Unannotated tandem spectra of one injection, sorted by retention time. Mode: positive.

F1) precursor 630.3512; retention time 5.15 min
+++, > 40 % at m/z 630.3472.
++, 10–40 % at m/z 171.1350, 627.3503, 627.8633.
+, ≤ 10 % at m/z 172.1493, 328.9816, 410.1984, 564.3309, 564.3668, 584.0443, 618.7786, 619.8507, 627.2895, 628.3600.

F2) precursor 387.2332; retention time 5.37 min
+++, > 40 % at m/z 387.2334.
++, 10–40 % at m/z 135.0610, 217.9987, 224.8607, 241.1672, 283.1729, 296.1081, 303.8954, 304.1661, 354.0930, 359.9106, 365.6690, 379.2082, 384.2205.

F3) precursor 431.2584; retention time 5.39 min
+++, > 40 % at m/z 431.2614.
++, 10–40 % at m/z 125.0641, 175.0763, 213.1130, 272.0838, 358.9032, 371.1779, 407.2136, 409.2041, 412.8519, 413.2563, 414.6818, 429.2453, 429.2938.

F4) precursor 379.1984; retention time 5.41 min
+++, > 40 % at m/z 379.2005.
++, 10–40 % at m/z 171.1365.
+, ≤ 10 % at m/z 127.1067, 177.1072, 243.1151, 277.1795, 328.6680, 335.2206, 336.1358, 341.2602, 360.6660, 372.7976, 376.6911, 377.2119.

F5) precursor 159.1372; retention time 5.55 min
+++, > 40 % at m/z 144.0007, 157.0869, 159.1354.
++, 10–40 % at m/z 115.0712.

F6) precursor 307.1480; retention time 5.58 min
+++, > 40 % at m/z 161.1515, 167.0408, 236.2897, 245.0659, 284.1447, 286.1478, 291.1625, 291.2033, 305.1669.
++, 10–40 % at m/z 227.0595, 271.2436, 281.2133, 301.0498, 305.1351.

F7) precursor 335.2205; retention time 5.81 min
+++, > 40 % at m/z 107.0620, 223.0648, 229.1551, 266.0702, 274.1924, 275.1556, 293.6919, 333.1216, 333.2084.
++, 10–40 % at m/z 133.0998, 225.0729, 304.6977, 319.2151, 333.1583.

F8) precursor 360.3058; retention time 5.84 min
+++, > 40 % at m/z 343.2534, 360.3088.
++, 10–40 % at m/z 144.0963, 163.0751, 166.9767, 180.1424, 233.0702, 255.2353, 279.2179, 319.1687, 319.6801, 323.2745, 344.2505, 345.2613.

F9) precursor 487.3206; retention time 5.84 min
+++, > 40 % at m/z 334.0948.
++, 10–40 % at m/z 105.0125, 105.0343, 149.0625, 155.1448, 160.0822, 179.0059, 309.7664, 341.1464, 371.0705, 375.1996, 446.2795, 477.2226, 485.2846.

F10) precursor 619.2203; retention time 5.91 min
+++, > 40 % at m/z 177.1284, 180.1049, 206.1052, 311.1280, 337.1015, 519.9660, 619.2222.
++, 10–40 % at m/z 145.0631, 314.2205, 331.2060, 365.6956, 551.0192, 610.3570, 615.8668.

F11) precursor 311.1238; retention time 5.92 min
+++, > 40 % at m/z 311.1266.
++, 10–40 % at m/z 112.0784, 139.1157, 142.9364, 149.0601, 156.0958, 187.0841, 189.1232, 200.0134, 289.2404, 291.1833, 293.1667, 293.2141, 309.1292.

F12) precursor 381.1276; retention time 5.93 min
+++, > 40 % at m/z 381.1331.
++, 10–40 % at m/z 171.1379, 229.2152, 251.1436, 252.0971, 258.2906, 295.1226, 310.0853, 320.6568, 339.0543, 343.1331, 364.2357, 371.1818, 379.2819.

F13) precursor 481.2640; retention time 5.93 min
+++, > 40 % at m/z 199.1688, 481.2654.
++, 10–40 % at m/z 155.1498, 178.1259, 227.2038, 303.1361, 306.2664, 322.1661, 333.1723, 434.1944, 478.7849, 479.0462, 479.2957, 479.7609.

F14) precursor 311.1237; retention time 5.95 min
+++, > 40 % at m/z 293.2136, 311.1252.
++, 10–40 % at m/z 107.0889, 141.0688, 144.9315, 167.0644, 211.1305, 223.1333, 247.1228, 285.2805, 286.1114, 293.2522, 295.2483, 309.2000.

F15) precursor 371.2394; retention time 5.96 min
+++, > 40 % at m/z 371.2433.
++, 10–40 % at m/z 109.9188, 127.1113, 146.9561, 227.1230, 258.2880, 295.2359, 299.2574, 314.2245, 360.1906, 369.2597.
+, ≤ 10 % at m/z 171.1015, 317.2271, 339.6927.

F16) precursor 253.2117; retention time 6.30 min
+++, > 40 % at m/z 121.0964, 125.1310, 156.0362, 180.0784, 207.1039, 219.2054, 224.9922, 251.1186, 251.2069.
+, ≤ 10 % at m/z 249.7830.

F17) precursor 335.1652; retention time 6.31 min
+++, > 40 % at m/z 205.1607, 253.2097, 254.2175, 295.1982, 333.3409.
++, 10–40 % at m/z 167.9762, 181.2020, 241.0499, 316.1466, 316.2740, 332.2649, 333.2052.
+, ≤ 10 % at m/z 165.0739.

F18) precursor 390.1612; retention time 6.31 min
+++, > 40 % at m/z 209.1108, 367.1351, 388.2549, 388.3341.
++, 10–40 % at m/z 241.1364, 245.1337, 270.2387, 276.7890, 280.1934, 349.1390, 349.1724, 362.1914, 372.0836, 385.1577.

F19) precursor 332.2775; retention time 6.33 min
+++, > 40 % at m/z 122.0832, 253.2113, 254.2157, 313.1772, 332.2782.
++, 10–40 % at m/z 133.0837, 147.0283, 151.0838, 153.9917, 165.1224, 176.0600, 285.2600, 293.1632, 297.1845.

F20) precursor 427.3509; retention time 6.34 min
+++, > 40 % at m/z 322.3134, 425.3715, 427.3561.
++, 10–40 % at m/z 123.0800, 123.1219, 171.1119, 227.0538, 243.1680, 302.1320, 308.2913, 308.3225, 385.1536, 410.2556, 425.1364.

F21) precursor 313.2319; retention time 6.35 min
+++, > 40 % at m/z 313.2333.
++, 10–40 % at m/z 91.0667, 149.0654, 161.0986, 193.9574, 196.9458, 204.0986, 255.2321, 261.2225, 271.1587, 297.7990.
+, ≤ 10 % at m/z 195.0204, 309.3847, 311.3097.

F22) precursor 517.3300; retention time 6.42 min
+++, > 40 % at m/z 486.0497, 498.2581, 515.2861, 515.3458, 517.3328.
++, 10–40 % at m/z 203.1441, 277.1760, 285.1689, 396.1558, 457.2993, 477.2003, 514.2809, 514.6240, 514.9570.

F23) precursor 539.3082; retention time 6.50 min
+++, > 40 % at m/z 539.3127.
++, 10–40 % at m/z 155.0755, 227.2016, 371.1166, 387.2188, 401.1795, 528.3065, 535.7788, 537.3375.
+, ≤ 10 % at m/z 161.0582, 228.1998, 282.1357, 536.8001, 536.9902.

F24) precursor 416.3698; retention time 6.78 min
+++, > 40 % at m/z 416.3726.
++, 10–40 % at m/z 283.2617, 284.2685.
+, ≤ 10 % at m/z 136.9255, 212.7789, 243.8513, 277.1631, 282.2526, 300.2357, 305.9251, 373.1553, 397.2860, 404.3625, 412.5081.

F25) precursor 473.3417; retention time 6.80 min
+++, > 40 % at m/z 473.3429.
++, 10–40 % at m/z 142.0206, 149.0553, 217.0859, 241.1364, 255.2237, 353.2776, 365.1418, 375.1806, 457.3256, 470.5506, 470.8183, 470.9375, 471.3471.

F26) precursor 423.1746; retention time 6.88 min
+++, > 40 % at m/z 423.1799.
++, 10–40 % at m/z 79.8937, 184.0664, 203.1046, 259.2318, 277.1299, 296.1663, 317.6557, 387.2617, 389.3090, 398.1871, 405.3119, 420.2750, 421.2736.

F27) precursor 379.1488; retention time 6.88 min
+++, > 40 % at m/z 377.2423, 379.1530.
++, 10–40 % at m/z 199.1051, 207.9839, 217.1561, 223.1687, 227.2067, 263.1723, 292.1349, 319.1295, 332.1666, 348.1668, 363.3131, 377.2117.

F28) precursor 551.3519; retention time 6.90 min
+++, > 40 % at m/z 551.3525.
++, 10–40 % at m/z 384.1696, 508.1566, 548.8208.
+, ≤ 10 % at m/z 133.0997, 239.0852, 255.2337, 283.1995, 298.3349, 485.2166, 512.3197, 519.3116, 519.7798, 549.1938.

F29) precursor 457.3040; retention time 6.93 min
+++, > 40 % at m/z 457.3091.
++, 10–40 % at m/z 208.1303, 214.9882, 250.1761, 254.1393, 276.1698, 332.9905, 351.1926, 360.2542, 373.2132, 373.7082, 424.2780, 432.7770, 450.7855.

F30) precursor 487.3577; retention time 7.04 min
+++, > 40 % at m/z 487.3584.
++, 10–40 % at m/z 255.2293.
+, ≤ 10 % at m/z 158.1565, 230.1352, 270.0750, 302.3673, 337.9045, 359.2128, 376.1911, 378.0232, 387.2305, 413.2401, 471.2736, 477.3140.

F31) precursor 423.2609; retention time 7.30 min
+++, > 40 % at m/z 423.2614.
++, 10–40 % at m/z 177.1101, 197.1135, 243.1744, 254.1999, 255.2277, 261.1841, 265.1749, 294.9689, 381.1721, 420.7593, 421.2442, 421.3343, 421.7440.

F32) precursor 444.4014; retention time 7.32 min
+++, > 40 % at m/z 444.4053.
++, 10–40 % at m/z 311.2945.
+, ≤ 10 % at m/z 111.1114, 117.0655, 175.0870, 255.2306, 271.8510, 274.8322, 310.2188, 312.2962, 313.2972, 318.1919, 405.2322, 434.9832.

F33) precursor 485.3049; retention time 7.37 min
+++, > 40 % at m/z 485.3071.
+, ≤ 10 % at m/z 123.1153, 203.1386, 210.1567, 213.1491, 241.1177, 255.2480, 268.1580, 286.1884, 340.1876, 406.7477, 425.0936, 428.2098, 469.3335.

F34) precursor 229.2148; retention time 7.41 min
+++, > 40 % at m/z 78.9147, 135.1165, 229.2172.
++, 10–40 % at m/z 101.0569, 103.0757, 117.0891, 118.0927, 125.0953, 171.1457, 191.1816, 209.1855, 213.0781.

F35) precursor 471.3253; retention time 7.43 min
+++, > 40 % at m/z 471.3277.
+, ≤ 10 % at m/z 172.1104, 175.1131, 267.8651, 271.0768, 286.3434, 335.2207, 341.7422, 358.9597, 436.2788, 455.3626, 456.3681, 469.3089, 469.3767.

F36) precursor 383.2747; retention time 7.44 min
+++, > 40 % at m/z 383.2779.
++, 10–40 % at m/z 129.0529, 276.9742, 317.2089, 366.3769, 381.2968.
+, ≤ 10 % at m/z 135.1119, 177.1152, 295.2935, 333.0197, 348.3191, 363.3283, 367.3990, 372.6787.

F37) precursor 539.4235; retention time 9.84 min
+++, > 40 % at m/z 536.3563, 536.8583, 539.4263.
++, 10–40 % at m/z 337.9261, 358.9217, 429.4995, 507.1787, 535.7643, 536.2112, 536.6085, 537.3655, 537.4536, 537.6107, 537.8628.

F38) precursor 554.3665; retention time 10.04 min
+++, > 40 % at m/z 543.3837, 551.4538, 551.6348, 551.9039, 552.0008, 552.6369, 554.3720.
++, 10–40 % at m/z 313.2545, 339.9232, 517.2985, 524.3412, 536.5666, 543.8895, 551.6747.

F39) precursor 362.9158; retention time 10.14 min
+++, > 40 % at m/z 226.9536.
++, 10–40 % at m/z 116.0235, 142.0278, 158.9650, 158.9888, 226.8112, 227.9757, 332.1744, 347.3397.

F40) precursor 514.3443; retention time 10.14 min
+++, > 40 % at m/z 184.1747, 226.9581, 242.9201, 287.1830, 378.8934, 378.9047, 447.8457, 490.2813, 493.7779, 511.8691, 511.9154, 512.3375, 512.8389, 514.3434.

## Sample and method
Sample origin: Homo sapiens
Mass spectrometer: maXis
Study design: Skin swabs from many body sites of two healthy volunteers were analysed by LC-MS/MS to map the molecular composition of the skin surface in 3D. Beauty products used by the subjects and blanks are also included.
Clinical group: healthy
Method: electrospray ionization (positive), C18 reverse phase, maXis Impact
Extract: ethanol-water (1:1)
Material: skin swab
Title: 3D molecular analysis of skin surface -man -Woman. MS/MS Data
